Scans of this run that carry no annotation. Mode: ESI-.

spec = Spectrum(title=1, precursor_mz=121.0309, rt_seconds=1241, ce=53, mzs=[121.0310, 95.0144, 81.5212, 57.3117, 94.1548, 55.7261, 67.0580], intensities=[100, 17, 14, 12, 11, 11, 11])

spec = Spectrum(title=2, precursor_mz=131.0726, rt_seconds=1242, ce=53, mzs=[85.0667, 126.1364, 62.5326, 99.5038, 89.9841, 57.1456, 70.4596], intensities=[100, 44, 42, 41, 40, 38, 36])

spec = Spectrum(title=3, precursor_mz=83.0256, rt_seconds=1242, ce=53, mzs=[83.0255, 62.3085, 54.3659, 64.1411, 63.5667], intensities=[100, 48, 47, 45, 43])

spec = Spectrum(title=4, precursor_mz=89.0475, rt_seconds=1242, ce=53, mzs=[71.0140, 87.0095], intensities=[100, 69])

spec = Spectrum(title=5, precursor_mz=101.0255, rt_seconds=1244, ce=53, mzs=[73.0295, 79.1601, 99.1397, 59.4431], intensities=[100, 79, 74, 73])

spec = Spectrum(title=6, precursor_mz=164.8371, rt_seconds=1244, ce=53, mzs=[164.8378, 91.9742, 84.9028, 162.2122], intensities=[100, 75, 55, 54])

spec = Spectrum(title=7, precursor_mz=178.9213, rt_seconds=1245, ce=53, mzs=[113.7046, 150.9550, 90.4159, 115.1406, 75.5156], intensities=[100, 77, 71, 61, 59])

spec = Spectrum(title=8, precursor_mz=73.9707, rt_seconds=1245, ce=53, mzs=[63.8477, 54.6041, 55.6437], intensities=[100, 84, 81])

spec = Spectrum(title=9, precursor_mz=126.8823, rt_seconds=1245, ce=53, mzs=[82.9465, 62.0508, 115.0611, 95.0214], intensities=[100, 18, 18, 18])

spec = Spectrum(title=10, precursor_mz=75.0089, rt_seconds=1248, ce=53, mzs=[75.0089, 67.2984, 68.3665, 62.7838, 66.1818, 56.4396], intensities=[100, 8, 6, 6, 6, 6])

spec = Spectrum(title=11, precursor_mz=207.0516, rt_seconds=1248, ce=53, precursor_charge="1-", mzs=[175.5962, 136.8801, 98.1807, 80.1994, 63.0598, 95.9127, 54.3006], intensities=[100, 87, 83, 80, 69, 68, 59])

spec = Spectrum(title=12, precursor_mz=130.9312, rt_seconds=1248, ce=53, mzs=[85.0664, 64.1679, 115.4519, 68.4109, 73.8175, 51.3024], intensities=[100, 77, 73, 69, 66, 62])

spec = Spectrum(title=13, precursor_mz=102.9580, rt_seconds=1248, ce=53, mzs=[59.0138, 73.0298, 57.0345, 91.9749], intensities=[100, 38, 30, 24])

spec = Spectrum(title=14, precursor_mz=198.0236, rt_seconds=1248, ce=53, mzs=[63.9624, 181.1239, 93.9100, 106.0871, 163.0283], intensities=[100, 95, 87, 87, 85])

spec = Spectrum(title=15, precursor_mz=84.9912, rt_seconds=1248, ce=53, mzs=[84.9910, 66.6629, 63.1911, 63.9094, 50.1287], intensities=[100, 69, 62, 59, 58])

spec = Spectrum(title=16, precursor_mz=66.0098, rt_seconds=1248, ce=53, mzs=[66.0097, 58.1383, 59.1002, 59.8591, 56.6355], intensities=[100, 10, 9, 9, 8])

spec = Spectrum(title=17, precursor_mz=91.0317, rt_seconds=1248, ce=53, mzs=[91.0297, 60.8599, 60.5588], intensities=[100, 27, 24])

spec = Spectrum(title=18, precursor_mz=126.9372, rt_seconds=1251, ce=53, mzs=[82.9465, 97.4510, 80.2286, 64.7026, 92.7319, 73.0608, 81.0816, 58.8482], intensities=[100, 23, 20, 19, 19, 19, 18, 18])

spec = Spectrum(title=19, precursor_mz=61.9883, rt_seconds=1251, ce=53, mzs=[61.9884], intensities=[100])

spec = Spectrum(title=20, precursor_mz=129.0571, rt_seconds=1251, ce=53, mzs=[84.9437, 63.1303, 112.9045, 116.2691, 76.4540, 60.3108, 58.4576, 55.5711], intensities=[100, 35, 34, 34, 33, 33, 30, 29])

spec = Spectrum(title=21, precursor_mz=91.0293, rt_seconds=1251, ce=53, mzs=[91.0297, 75.5750, 71.9094, 65.4642, 59.3918], intensities=[100, 30, 29, 27, 22])

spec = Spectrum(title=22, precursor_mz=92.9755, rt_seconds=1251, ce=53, mzs=[65.0143, 66.1179], intensities=[100, 83])

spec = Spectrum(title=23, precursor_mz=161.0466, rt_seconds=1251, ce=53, mzs=[91.9737, 142.4959, 72.4169, 96.2875, 65.0167, 93.2019, 53.8436, 51.1731], intensities=[100, 75, 69, 67, 67, 63, 60, 51])

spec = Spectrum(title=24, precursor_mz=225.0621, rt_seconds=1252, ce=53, mzs=[102.9790, 139.7537, 94.0248, 73.8562, 101.1344, 56.2720], intensities=[100, 98, 97, 97, 86, 84])

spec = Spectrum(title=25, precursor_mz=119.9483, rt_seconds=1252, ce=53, mzs=[61.9882, 111.5356, 115.5851, 77.2870, 86.0976, 86.9902, 54.5004], intensities=[100, 17, 17, 16, 16, 16, 14])

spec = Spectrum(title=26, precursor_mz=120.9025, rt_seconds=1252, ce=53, mzs=[102.6847, 100.3703, 70.3792], intensities=[100, 95, 89])

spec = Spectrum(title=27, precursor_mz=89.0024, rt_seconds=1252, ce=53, mzs=[71.0141, 87.0094, 72.9933], intensities=[100, 75, 21])

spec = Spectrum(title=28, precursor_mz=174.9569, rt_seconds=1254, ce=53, mzs=[118.9677, 146.9625, 90.9722, 174.9560, 142.8421, 74.0629, 68.0549, 72.1012, 51.9824], intensities=[100, 91, 53, 5, 5, 5, 4, 4, 4])

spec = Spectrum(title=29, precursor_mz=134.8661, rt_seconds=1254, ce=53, mzs=[134.8671, 127.7129, 117.7186, 89.3135, 62.1345, 78.8385, 54.0525, 52.5596], intensities=[100, 9, 9, 8, 7, 7, 7, 6])

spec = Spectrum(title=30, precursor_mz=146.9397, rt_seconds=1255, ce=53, mzs=[61.9883, 89.0256, 87.9263, 102.9505, 118.9672], intensities=[100, 8, 7, 7, 6])

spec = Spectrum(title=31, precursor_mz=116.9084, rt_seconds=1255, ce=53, mzs=[99.9268, 71.0505, 73.0297], intensities=[100, 32, 30])

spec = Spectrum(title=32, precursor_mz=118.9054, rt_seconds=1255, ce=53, mzs=[54.2807, 57.9601, 60.4140, 54.4313], intensities=[100, 87, 87, 78])

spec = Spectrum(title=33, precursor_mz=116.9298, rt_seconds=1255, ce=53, mzs=[99.9268, 116.9299, 73.0298, 71.0503, 98.9778], intensities=[100, 97, 41, 40, 39])

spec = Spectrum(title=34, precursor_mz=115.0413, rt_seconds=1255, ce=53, mzs=[112.2576, 63.3549, 54.7734, 55.6738, 54.4005, 58.3292], intensities=[100, 86, 85, 83, 80, 79])

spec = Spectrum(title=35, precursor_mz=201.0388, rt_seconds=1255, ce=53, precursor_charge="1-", mzs=[89.0252, 141.0249, 92.0320, 62.9469], intensities=[100, 33, 27, 26])

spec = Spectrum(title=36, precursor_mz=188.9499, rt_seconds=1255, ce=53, mzs=[144.9612, 91.9754, 181.4940, 130.5127, 101.2482, 82.8596, 51.7151], intensities=[100, 86, 76, 73, 70, 67, 57])

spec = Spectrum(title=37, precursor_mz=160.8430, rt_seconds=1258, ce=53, mzs=[160.8436, 149.4324, 136.0427, 86.5869, 144.2072, 51.6574, 56.5537, 55.8028], intensities=[100, 16, 15, 13, 12, 12, 12, 11])

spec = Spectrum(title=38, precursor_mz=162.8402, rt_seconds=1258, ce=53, mzs=[162.8403, 129.0741, 74.9276, 122.0212, 72.8768], intensities=[100, 15, 15, 13, 12])

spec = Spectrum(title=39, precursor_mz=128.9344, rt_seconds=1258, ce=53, mzs=[84.9439, 100.0644, 95.4295, 75.7336, 126.1943, 79.4872], intensities=[100, 46, 43, 42, 40, 36])

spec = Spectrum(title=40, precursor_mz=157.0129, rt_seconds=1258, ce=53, mzs=[89.0251, 120.1370, 91.9749, 63.9439, 99.9605], intensities=[100, 26, 23, 21, 21])

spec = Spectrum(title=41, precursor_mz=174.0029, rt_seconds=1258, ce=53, mzs=[61.9883, 149.1153, 81.5083, 142.6665, 70.5557], intensities=[100, 7, 7, 6, 6])

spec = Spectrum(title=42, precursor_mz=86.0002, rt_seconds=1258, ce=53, mzs=[86.0004, 57.8922, 66.0619, 57.8964], intensities=[100, 48, 47, 46])

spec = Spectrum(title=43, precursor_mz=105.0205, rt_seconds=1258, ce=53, mzs=[59.0136, 53.9245, 80.9100, 69.9747], intensities=[100, 52, 52, 48])

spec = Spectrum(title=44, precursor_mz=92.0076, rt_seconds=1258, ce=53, mzs=[74.0240, 83.4242, 50.1674, 56.1038, 53.6455], intensities=[100, 72, 62, 59, 56])

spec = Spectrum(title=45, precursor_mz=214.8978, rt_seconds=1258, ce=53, mzs=[177.2434, 128.2092, 177.6034, 116.3105, 64.9320, 84.3723, 84.0921, 52.8754, 66.9471, 51.5189, 53.1095], intensities=[100, 96, 93, 92, 86, 85, 83, 82, 78, 75, 74])

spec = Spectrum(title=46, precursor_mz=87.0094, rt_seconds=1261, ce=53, mzs=[87.0094, 74.5839, 52.4034], intensities=[100, 18, 17])

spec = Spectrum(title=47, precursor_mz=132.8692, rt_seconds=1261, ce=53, mzs=[132.8694, 104.0264, 127.1150, 56.0837], intensities=[100, 6, 6, 6])

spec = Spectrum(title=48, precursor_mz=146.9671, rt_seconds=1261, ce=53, mzs=[61.9882, 87.9261, 90.9723, 89.0248], intensities=[100, 5, 5, 4])

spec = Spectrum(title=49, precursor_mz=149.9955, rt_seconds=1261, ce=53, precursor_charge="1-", mzs=[106.0057, 82.3762, 90.6847, 90.4176, 84.6305, 96.1942, 50.2144, 60.2077], intensities=[100, 77, 76, 74, 72, 72, 69, 63])

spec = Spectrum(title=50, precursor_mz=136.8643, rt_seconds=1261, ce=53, mzs=[136.8641, 93.0355, 79.0765, 74.3828, 54.4257], intensities=[100, 90, 19, 16, 14])

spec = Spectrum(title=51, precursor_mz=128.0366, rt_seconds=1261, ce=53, mzs=[128.0370, 116.5740, 80.3622, 75.1262], intensities=[100, 53, 52, 45])

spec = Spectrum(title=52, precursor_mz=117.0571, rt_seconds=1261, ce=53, mzs=[99.9270, 91.9746, 73.0300, 67.9586], intensities=[100, 50, 38, 36])

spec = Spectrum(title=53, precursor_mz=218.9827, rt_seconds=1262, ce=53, mzs=[104.3402, 83.9220, 63.8282, 165.2982, 70.1343, 59.2671, 58.5037], intensities=[100, 80, 75, 74, 72, 68, 67])

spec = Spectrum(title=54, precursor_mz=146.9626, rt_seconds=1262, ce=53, mzs=[61.9882, 89.0249, 118.9676, 102.9499, 125.8495, 140.0739, 60.9526, 72.0804], intensities=[100, 7, 5, 5, 4, 4, 4, 3])

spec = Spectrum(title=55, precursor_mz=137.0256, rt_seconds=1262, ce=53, mzs=[93.0355, 137.0253, 91.9743, 117.9422, 92.8802], intensities=[100, 28, 21, 20, 18])

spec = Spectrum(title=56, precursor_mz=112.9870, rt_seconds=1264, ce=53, mzs=[68.9958, 86.8720, 77.9871, 108.8857, 59.9579], intensities=[100, 4, 4, 3, 3])

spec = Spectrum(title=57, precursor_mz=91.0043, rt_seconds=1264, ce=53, mzs=[65.9956, 61.1475, 67.0194, 52.5288], intensities=[100, 89, 85, 73])

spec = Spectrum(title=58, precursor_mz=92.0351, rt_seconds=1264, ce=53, mzs=[92.0353, 61.3950, 54.8126, 61.7772, 54.1778, 62.2721], intensities=[100, 4, 4, 3, 3, 3])

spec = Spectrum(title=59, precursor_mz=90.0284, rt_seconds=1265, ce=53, mzs=[90.0285, 52.2614, 79.1542], intensities=[100, 5, 4])

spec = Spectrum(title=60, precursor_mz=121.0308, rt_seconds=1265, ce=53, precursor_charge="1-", mzs=[121.0309, 59.9255, 70.0665, 60.0373], intensities=[100, 13, 13, 12])

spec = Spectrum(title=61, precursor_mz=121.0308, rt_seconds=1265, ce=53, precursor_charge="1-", mzs=[94.0308, 61.9884, 75.9775, 60.9965], intensities=[100, 79, 39, 36])

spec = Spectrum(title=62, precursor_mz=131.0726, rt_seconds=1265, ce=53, mzs=[81.3459, 81.5628, 107.0637, 86.3335, 115.4911, 60.4876, 105.0021, 55.8916, 53.2471, 57.2642, 67.1331, 50.2530, 51.6218], intensities=[100, 98, 95, 93, 89, 87, 87, 85, 82, 80, 77, 73, 73])

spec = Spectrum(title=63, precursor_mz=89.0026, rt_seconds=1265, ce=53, mzs=[71.0139, 87.0094], intensities=[100, 43])

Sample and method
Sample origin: Rattus norvegicus
Mass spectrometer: Thermo Q Exactive Orbitrap
Preparation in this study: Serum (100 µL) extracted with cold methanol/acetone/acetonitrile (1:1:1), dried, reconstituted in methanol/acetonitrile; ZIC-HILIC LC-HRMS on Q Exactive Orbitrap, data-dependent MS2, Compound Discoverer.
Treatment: vehicle (saline)
Health: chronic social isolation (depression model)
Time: 3 weeks treatment
Material: serum
This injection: group: Chronic social isolation
Data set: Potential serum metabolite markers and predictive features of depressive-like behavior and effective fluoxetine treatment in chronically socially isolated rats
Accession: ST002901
